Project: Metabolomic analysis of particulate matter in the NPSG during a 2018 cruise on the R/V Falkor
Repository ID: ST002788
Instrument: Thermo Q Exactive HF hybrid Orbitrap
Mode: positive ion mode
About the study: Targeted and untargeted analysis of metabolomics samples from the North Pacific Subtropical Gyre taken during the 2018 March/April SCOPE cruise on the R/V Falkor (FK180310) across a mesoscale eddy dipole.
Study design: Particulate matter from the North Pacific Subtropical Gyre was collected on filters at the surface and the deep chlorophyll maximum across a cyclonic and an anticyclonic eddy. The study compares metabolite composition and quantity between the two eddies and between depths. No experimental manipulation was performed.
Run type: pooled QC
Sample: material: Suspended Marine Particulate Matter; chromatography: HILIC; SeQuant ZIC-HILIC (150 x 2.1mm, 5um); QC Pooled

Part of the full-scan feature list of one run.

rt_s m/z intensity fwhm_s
4 61.029 1.2e6 7
6 124.087 1.3e7 3
6 88.076 2.7e6 4
6 70.066 1.4e6 4
6 75.056 7.1e5 5
6 89.072 4.7e5 3
6 86.061 4.5e5 4
6 68.050 4.2e5 3
6 109.076 3.9e5 6
7 214.090 2.8e7 4
7 84.056 4.3e6 4
7 99.056 1.3e6 4
7 81.045 3.6e5 5
8 74.097 1.4e8 4
8 380.875 9.6e6 3
8 102.128 7.6e6 4
8 72.082 7.1e6 4
8 446.847 6.6e6 3
8 115.123 6.3e6 4
8 424.865 4.3e6 3
8 486.865 4.2e6 3
8 139.123 3.7e6 4
8 632.848 3.4e6 4
8 486.840 3.0e6 3
8 570.848 2.9e6 4
8 716.831 2.8e6 4
8 100.113 2.6e6 4
8 552.811 2.6e6 4
8 654.830 2.3e6 4
8 800.813 2.2e6 3
8 610.866 1.9e6 4
8 508.848 1.8e6 4
8 125.108 1.6e6 4
8 592.830 1.6e6 4
8 694.849 1.5e6 5
8 530.831 1.4e6 4
8 358.919 1.4e6 5
8 676.812 1.4e6 4
8 89.108 1.3e6 4
8 252.929 1.2e6 5
8 778.831 1.2e6 4
8 738.813 1.1e6 4
8 614.812 1.1e6 4
8 884.796 9.1e5 4
8 592.804 8.4e5 4
8 658.776 8.2e5 4
8 698.796 7.3e5 4
8 98.097 6.6e5 4
8 420.867 6.0e5 4
8 332.869 4.7e5 5
8 358.893 3.5e5 4
8 354.895 3.3e5 4
8 167.154 3.1e5 4
8 96.081 2.6e5 5
9 128.954 1.8e8 5
9 234.918 4.7e7 4
9 274.910 3.6e7 4
9 168.946 2.5e7 4
9 62.983 2.0e7 6
9 340.882 1.8e7 4
9 318.900 9.6e6 4
9 296.918 7.3e6 4
9 402.883 6.2e6 4
9 380.901 4.4e6 4
9 526.884 3.9e6 4
9 464.883 3.6e6 4
9 548.866 3.3e6 4
9 208.939 2.0e6 5
9 212.936 1.7e6 4
9 64.017 1.4e6 23
9 314.903 1.1e6 4
9 292.908 1.0e6 7
9 292.877 9.4e5 5
9 228.196 8.4e5 5
9 226.937 8.1e5 14
9 358.880 6.6e5 7
9 442.901 5.4e5 5
9 398.873 3.4e5 6
9 250.178 3.2e5 3
9 398.841 3.1e5 5
9 144.928 2.9e5 10
9 316.212 2.8e5 127
9 226.905 2.7e5 5
10 122.097 6.5e6 568
10 80.050 2.1e6 14
10 186.944 1.1e6 25
10 338.342 8.9e5 24
10 282.279 2.8e5 58
14 94.066 3.6e5 28
26 272.970 5.5e5 100
49 83.061 3.4e6 868
56 334.223 2.7e5 129
57 234.918 1.7e6 35
57 269.035 5.3e5 98
57 309.041 2.9e5 101
58 296.046 4.6e6 58
58 306.191 4.6e5 418
58 341.104 4.6e5 48
58 350.218 3.1e5 386
58 290.196 3.0e5 237
